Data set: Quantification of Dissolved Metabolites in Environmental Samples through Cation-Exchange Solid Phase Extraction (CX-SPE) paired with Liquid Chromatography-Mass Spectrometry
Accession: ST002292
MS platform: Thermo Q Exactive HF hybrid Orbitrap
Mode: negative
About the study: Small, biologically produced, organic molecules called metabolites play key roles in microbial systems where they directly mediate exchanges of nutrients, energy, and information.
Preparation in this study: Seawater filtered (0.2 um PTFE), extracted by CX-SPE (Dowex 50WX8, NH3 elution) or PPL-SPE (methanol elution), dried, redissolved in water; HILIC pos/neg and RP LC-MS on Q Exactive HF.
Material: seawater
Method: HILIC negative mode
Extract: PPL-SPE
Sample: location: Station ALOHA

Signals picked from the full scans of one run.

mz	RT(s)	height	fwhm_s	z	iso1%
377.126	98	1.7e5	49	-	-
347.151	98	1.5e5	25	-	-
379.177	98	1.3e5	32	-	-
405.156	98	1.2e5	42	-	-
263.129	98	9.8e4	21	-	-
347.114	98	9.7e4	25	-	-
307.156	98	9.2e4	29	-	-
317.140	98	8.6e4	26	-	-
336.855	98	7.2e4	5	-	-
331.156	98	6.5e4	19	-	-
375.182	98	4.9e4	18	-	-
308.123	98	4.6e4	8	-	-
437.183	98	4.4e4	8	-	-
335.187	98	4.1e4	7	-	-
177.055	99	2.3e5	7	-	-
227.129	99	2.2e5	13	-	-
333.135	99	1.8e5	26	-	-
337.167	99	1.5e5	33	-	-
293.140	99	1.4e5	34	-	-
319.119	99	1.3e5	23	-	-
183.004	99	1.1e5	9	-	-
305.140	99	1.1e5	22	-	-
403.141	99	7.7e4	27	-	-
435.167	99	7.1e4	31	-	-
189.113	99	5.8e4	8	-	-
377.161	100	1.7e5	41	-	-
281.140	100	1.5e5	29	-	-
291.125	100	1.3e5	18	-	-
319.156	100	9.2e4	30	-	-
391.177	100	8.2e4	26	-	-
345.135	100	7.9e4	17	-	-
421.188	100	7.1e4	27	-	-
228.951	100	6.9e4	5	-	-
289.145	100	6.2e4	7	-	-
350.134	100	5.5e4	17	-	-
393.193	100	5.3e4	29	-	-
349.167	101	1.8e5	32	-	-
361.130	101	1.3e5	24	-	-
163.076	101	1.3e5	9	-	-
305.104	101	1.0e5	31	-	-
333.172	101	8.4e4	25	-	-
261.114	101	6.6e4	25	-	-
103.039	101	6.3e4	10	-	-
127.075	101	6.2e4	5	-	-
375.110	101	6.0e4	15	-	-
223.134	101	5.7e4	24	-	-
403.177	101	5.6e4	32	-	-
123.019	101	5.6e4	13	-	-
125.096	101	5.4e4	14	-	-
433.188	101	5.0e4	24	-	-
235.134	101	4.7e4	23	-	-
275.130	101	4.5e4	11	-	-
108.019	102	1.8e5	6	-	-
123.067	102	1.7e5	5	-	-
356.760	102	1.5e5	7	-	-
358.758	102	1.4e5	7	-	-
321.172	102	9.6e4	29	-	-
295.156	102	7.9e4	44	-	-
277.145	102	6.9e4	38	-	-
331.119	102	6.8e4	17	-	-
212.131	102	6.7e4	23	-	-
176.083	102	6.6e4	8	-	-
352.149	102	5.2e4	19	-	-
237.114	103	1.2e5	22	-	-
225.113	103	1.2e5	27	-	-
201.149	103	1.2e5	10	-	-
251.129	103	1.1e5	22	-	-
277.109	103	9.2e4	36	-	-
242.862	103	8.2e4	4	-	-
179.107	103	7.9e4	16	-	-
244.860	103	7.8e4	6	-	-
419.136	103	6.2e4	41	-	-
146.024	103	5.8e4	40	-	-
147.081	103	4.7e4	7	-	-
242.176	104	1.5e5	24	-	-
165.019	104	1.0e5	7	-	-
249.114	104	8.4e4	22	-	-
122.071	104	6.7e4	6	-	-
209.118	104	6.4e4	25	-	-
205.087	104	5.6e4	12	-	-
353.089	104	5.2e4	19	-	-
159.102	105	2.8e5	7	-	-
61.017	105	2.0e5	17	-	-
195.102	105	1.8e5	16	-	-
153.022	105	1.8e5	6	-	-
279.124	105	1.7e5	30	-	-
153.091	105	1.4e5	28	-	-
193.087	105	1.3e5	22	-	-
191.071	105	8.5e4	16	-	-
545.319	105	7.9e4	11	-	-
179.035	105	7.2e4	8	-	-
333.099	105	6.5e4	33	-	-
405.193	105	5.9e4	25	-	-
409.188	105	5.4e4	22	-	-
175.076	105	5.4e4	9	-	-
335.187	105	5.0e4	6	-	-
228.933	106	2.6e5	7	-	-
226.935	106	2.4e5	6	-	-
281.104	106	2.4e5	43	-	-
457.266	106	1.3e5	12	-	-
501.293	106	1.1e5	13	-	-
76.987	106	8.3e4	17	-	-
197.118	106	7.9e4	19	-	-
221.118	106	7.6e4	15	-	-
277.072	106	7.3e4	11	-	-
349.094	106	6.6e4	32	-	-
94.040	106	6.6e4	16	-	-
294.844	106	6.5e4	9	-	-
207.103	106	6.4e4	18	-	-
303.124	106	5.2e4	16	-	-
296.123	106	4.5e4	4	-	-
93.008	107	2.5e5	5	-	-
307.120	107	2.5e5	29	-	-
172.062	107	2.0e5	13	-	-
198.078	107	1.6e5	45	-	-
89.013	107	1.6e5	28	-	-
165.092	107	1.2e5	19	-	-
242.949	107	1.2e5	6	-	-
79.029	107	1.1e5	15	-	-
240.951	107	1.1e5	6	-	-
174.067	107	1.0e5	30	-	-
158.911	107	9.9e4	7	-	-
156.056	107	9.5e4	24	-	-
115.029	107	9.1e4	10	-	-
196.025	107	8.4e4	19	-	-
188.057	107	8.0e4	35	-	-
150.030	107	7.2e4	11	-	-
142.040	107	7.1e4	13	-	-
139.051	107	6.4e4	10	-	-
117.045	107	6.2e4	21	-	-
223.073	107	5.7e4	9	-	-
95.060	107	5.5e4	10	-	-
161.060	107	5.4e4	16	-	-
193.073	107	5.2e4	8	-	-
243.100	107	5.2e4	10	-	-
213.040	107	5.1e4	4	-	-
437.146	107	4.6e4	10	-	-
175.097	108	1.2e5	8	-	-
189.041	108	1.0e5	7	-	-
61.027	108	6.9e4	60	-	-
155.035	108	6.2e4	8	-	-
211.098	109	2.0e5	24	-	-
187.007	109	8.2e4	4	-	-
160.911	109	7.0e4	7	-	-
235.098	109	7.0e4	30	-	-
167.107	109	6.8e4	19	-	-
355.177	109	5.0e4	15	-	-
227.494	109	4.3e4	7	-	-
339.182	109	4.2e4	12	-	-
413.240	109	1.2e5	11	-	-
363.182	109	7.9e4	34	-	-
127.112	109	6.0e4	6	-	-
375.110	109	5.1e4	7	-	-
111.081	109	5.0e4	14	-	-
195.066	110	1.5e5	8	-	-
223.098	110	1.3e5	27	-	-
169.123	110	1.2e5	11	-	-
113.096	110	1.1e5	5	-	-
515.272	110	7.8e4	8	-	-
169.050	110	6.9e4	5	-	-
200.173	110	5.5e4	15	-	-
210.059	111	1.9e5	29	-	-
369.214	111	1.7e5	8	-	-
185.064	111	1.5e5	6	-	-
182.046	111	1.1e5	6	-	-
135.081	111	1.1e5	7	-	-
228.161	111	9.3e4	6	-	-
283.156	111	6.8e4	23	-	-
142.050	111	5.6e4	7	-	-
117.018	111	5.6e4	24	-	-
357.156	111	4.5e4	8	-	-
112.985	112	1.9e5	5	-	-
219.992	112	1.6e5	7	-	-
471.246	112	1.1e5	9	-	-
138.055	112	6.9e4	17	-	-
263.093	112	6.6e4	28	-	-
301.130	112	5.2e4	14	-	-
345.135	112	4.4e4	7	-	-
169.014	113	1.1e5	7	-	-
213.964	113	9.8e4	5	-	-
294.984	113	8.7e4	8	-	-
197.909	113	7.7e4	5	-	-
205.051	113	7.3e4	41	-	-
291.088	113	6.0e4	25	-	-
487.277	113	6.0e4	9	-	-
531.303	113	5.7e4	9	-	-
300.171	113	5.6e4	9	-	-
178.930	114	2.8e5	9	-	-
180.928	114	1.7e5	7	-	-
351.182	114	1.0e5	34	-	-
286.920	114	8.5e4	5	-	-
288.918	114	7.7e4	6	-	-
326.190	114	5.7e4	8	-	-
224.878	115	2.5e5	8	-	-
129.055	115	1.9e5	11	-	-
296.143	115	8.9e4	14	-	-
130.953	116	2.7e5	7	-	-
268.828	116	2.5e5	8	-	-
155.071	116	2.2e5	9	-	-
222.880	116	2.0e5	8	-	-
226.876	116	6.8e4	7	-	-
125.096	116	4.8e4	6	-	-
314.817	117	1.5e5	8	-	-
154.087	117	1.4e5	130	-	-
266.831	117	1.4e5	9	-	-
165.055	117	1.2e5	8	-	-
155.034	117	1.1e5	9	-	-
270.826	117	1.0e5	9	-	-
132.950	117	7.8e4	7	-	-
272.864	117	6.1e4	5	-	-
170.082	117	4.7e4	5	-	-
281.161	118	2.3e5	7	-	-
270.867	118	1.8e5	7	-	-
308.115	118	1.5e5	9	-	-
316.814	118	1.4e5	8	-	-
146.024	118	1.3e5	11	-	-
203.056	118	9.0e4	8	-	-
155.107	118	6.4e4	32	-	-
158.072	118	5.7e4	9	-	-
137.024	119	1.8e5	6	-	-
243.124	119	1.5e5	12	-	-
193.050	119	6.9e4	32	-	-
179.034	119	6.3e4	7	-	-
237.041	119	6.0e4	7	-	-
212.018	119	5.6e4	15	-	-
233.155	119	5.5e4	33	-	-
66.009	120	2.5e5	10	-	-
427.220	120	1.5e5	9	-	-
168.030	120	8.6e4	12	-	-
266.849	120	7.6e4	7	-	-
165.019	120	7.2e4	13	-	-
84.019	120	6.8e4	6	-	-
265.130	120	6.1e4	4	-	-
139.051	120	5.8e4	16	-	-
188.939	120	5.5e4	7	-	-
122.035	121	2.6e5	10	-	-
135.030	121	8.5e4	7	-	-
152.046	121	8.3e4	16	-	-
160.062	121	7.9e4	16	-	-
94.040	121	6.3e4	8	-	-
235.061	121	4.8e4	11	-	-
292.120	121	4.5e4	8	-	-
237.135	123	2.2e5	7	-	-
61.017	123	1.6e5	19	-	-
110.043	123	6.7e4	7	-	-
108.039	123	6.0e4	12	-	-
150.030	123	5.7e4	10	-	-
237.089	123	5.2e4	8	-	-
139.076	124	2.5e5	9	-	-
513.330	124	2.5e5	13	-	-
176.900	124	2.0e5	6	-	-
113.096	124	1.6e5	8	-	-
222.890	124	1.2e5	9	-	-
150.049	124	8.1e4	7	-	-
242.067	124	8.1e4	8	-	-
137.096	124	8.0e4	11	-	-
137.046	124	4.8e4	7	-	-
76.987	124	4.8e4	9	-	-
131.070	125	2.9e5	7	-	-
112.039	125	1.3e5	18	-	-
214.145	125	1.2e5	7	-	-
123.081	125	1.2e5	6	-	-
133.065	125	9.5e4	41	-	-
212.133	125	5.1e4	13	-	-
309.172	125	4.8e4	10	-	-
135.081	125	4.5e4	9	-	-
95.060	125	3.9e4	7	-	-
383.193	125	2.6e5	7	-	-
163.040	125	2.4e5	6	-	-
108.044	125	1.1e5	14	-	-
84.044	125	6.0e4	9	-	-
115.003	125	5.7e4	12	-	-
420.170	125	5.7e4	7	-	-
239.113	125	4.7e4	8	-	-
488.310	127	2.8e5	16	-	-
333.926	127	1.4e5	4	-	-
196.025	127	9.6e4	11	-	-
125.024	127	6.8e4	34	-	-
242.104	127	6.0e4	11	-	-
195.082	127	5.8e4	5	-	-
135.044	127	2.0e5	7	-	-
184.991	127	1.5e5	6	-	-
193.108	128	1.1e5	4	-	-
105.055	128	7.6e4	4	-	-
297.154	128	7.1e4	14	-	-
221.103	129	1.5e5	6	-	-
115.039	129	1.4e5	14	-	-
140.071	129	1.1e5	32	-	-
100.960	129	7.7e4	4	-	-
128.034	130	1.5e5	6	-	-
246.944	130	1.1e5	8	-	-
244.946	130	1.0e5	9	-	-
242.967	130	6.5e4	4	-	-
149.024	131	1.7e5	7	-	-
276.868	131	1.2e5	6	-	-
174.108	131	9.8e4	5	-	-
265.072	131	8.8e4	38	-	-
274.871	132	2.7e5	6	-	-
141.091	132	1.9e5	6	-	-
272.873	132	1.7e5	6	-	-
182.082	132	8.9e4	8	-	-
74.990	133	2.3e5	4	-	-
164.951	133	2.2e5	5	-	-
128.974	133	2.0e5	4	-	-
151.039	133	1.9e5	9	-	-
261.137	133	1.9e5	6	-	-
257.140	133	1.6e5	6	-	-
154.050	133	1.3e5	9	-	-
152.071	133	8.6e4	30	-	-
223.073	133	6.6e4	11	-	-
423.131	133	5.4e4	8	-	-
295.119	134	3.0e5	46	-	-
285.183	134	2.1e5	4	-	-
365.161	134	1.9e5	50	-	-
289.120	134	1.8e5	10	-	-
269.067	134	1.6e5	8	-	-
184.062	134	1.5e5	13	-	-
213.040	134	1.5e5	11	-	-
97.028	134	1.4e5	21	-	-
166.948	134	1.3e5	4	-	-
138.055	134	1.2e5	8	-	-
210.078	134	1.2e5	23	-	-
367.104	134	1.2e5	9	-	-
251.104	134	1.1e5	9	-	-
379.105	134	1.1e5	16	-	-
203.056	134	9.9e4	12	-	-
341.161	134	9.8e4	14	-	-
97.065	134	9.7e4	18	-	-
299.151	134	9.5e4	8	-	-
242.104	134	9.3e4	5	-	-
231.124	134	8.5e4	6	-	-
349.094	134	8.2e4	7	-	-
307.094	134	8.1e4	9	-	-
338.125	134	7.5e4	7	-	-
343.105	134	7.5e4	11	-	-
317.125	134	7.4e4	10	-	-
236.093	134	6.8e4	6	-	-
188.093	134	6.5e4	13	-	-
94.040	134	6.2e4	8	-	-
153.055	135	2.9e5	5	-	-
381.156	135	2.9e5	7	-	-
253.109	135	2.8e5	8	-	-
229.108	135	2.8e5	10	-	-
217.072	135	2.8e5	6	-	-
283.083	135	2.8e5	8	-	-
197.082	135	2.8e5	36	-	-
211.061	135	2.8e5	7	-	-
339.146	135	2.7e5	8	-	-
138.019	135	2.7e5	6	-	-
185.045	135	2.6e5	8	-	-
255.124	135	2.5e5	6	-	-
351.109	135	2.5e5	8	-	-
267.088	135	2.5e5	37	-	-
325.094	135	2.5e5	7	-	-
308.115	135	2.5e5	5	-	-
323.126	135	2.5e5	8	-	-
267.124	135	2.5e5	6	-	-
313.130	135	2.4e5	8	-	-
335.114	135	2.4e5	7	-	-
293.115	135	2.4e5	6	-	-
209.045	135	2.4e5	3	-	-
327.110	135	2.4e5	11	-	-
273.099	135	2.4e5	7	-	-
257.067	135	2.3e5	7	-	-
169.050	135	2.3e5	5	-	-
179.071	135	2.3e5	6	-	-
307.131	135	2.3e5	8	-	-
155.071	135	2.3e5	9	-	-
393.156	135	2.2e5	6	-	-
245.067	135	2.2e5	8	-	-
295.083	135	2.2e5	8	-	-
259.083	135	2.2e5	8	-	-
353.161	135	2.2e5	8	-	-
355.141	135	2.1e5	8	-	-
113.023	135	2.1e5	6	-	-
231.088	135	2.1e5	6	-	-
287.114	135	2.1e5	8	-	-
251.093	135	2.1e5	5	-	-
141.055	135	2.0e5	6	-	-
311.151	135	1.9e5	8	-	-
305.115	135	1.9e5	7	-	-
253.072	135	1.9e5	13	-	-
315.110	135	1.9e5	6	-	-
395.136	135	1.9e5	6	-	-
321.099	135	1.9e5	7	-	-
313.094	135	1.9e5	9	-	-
113.060	135	1.8e5	5	-	-
337.094	135	1.8e5	8	-	-
281.115	135	1.8e5	4	-	-
327.146	135	1.8e5	7	-	-
321.110	135	1.7e5	6	-	-
369.120	135	1.7e5	8	-	-
409.151	135	1.6e5	7	-	-
381.120	135	1.6e5	7	-	-
395.172	135	1.6e5	8	-	-
383.136	135	1.6e5	8	-	-
94.029	135	1.6e5	8	-	-
391.141	135	1.6e5	8	-	-
329.125	135	1.6e5	8	-	-
295.131	135	1.5e5	7	-	-
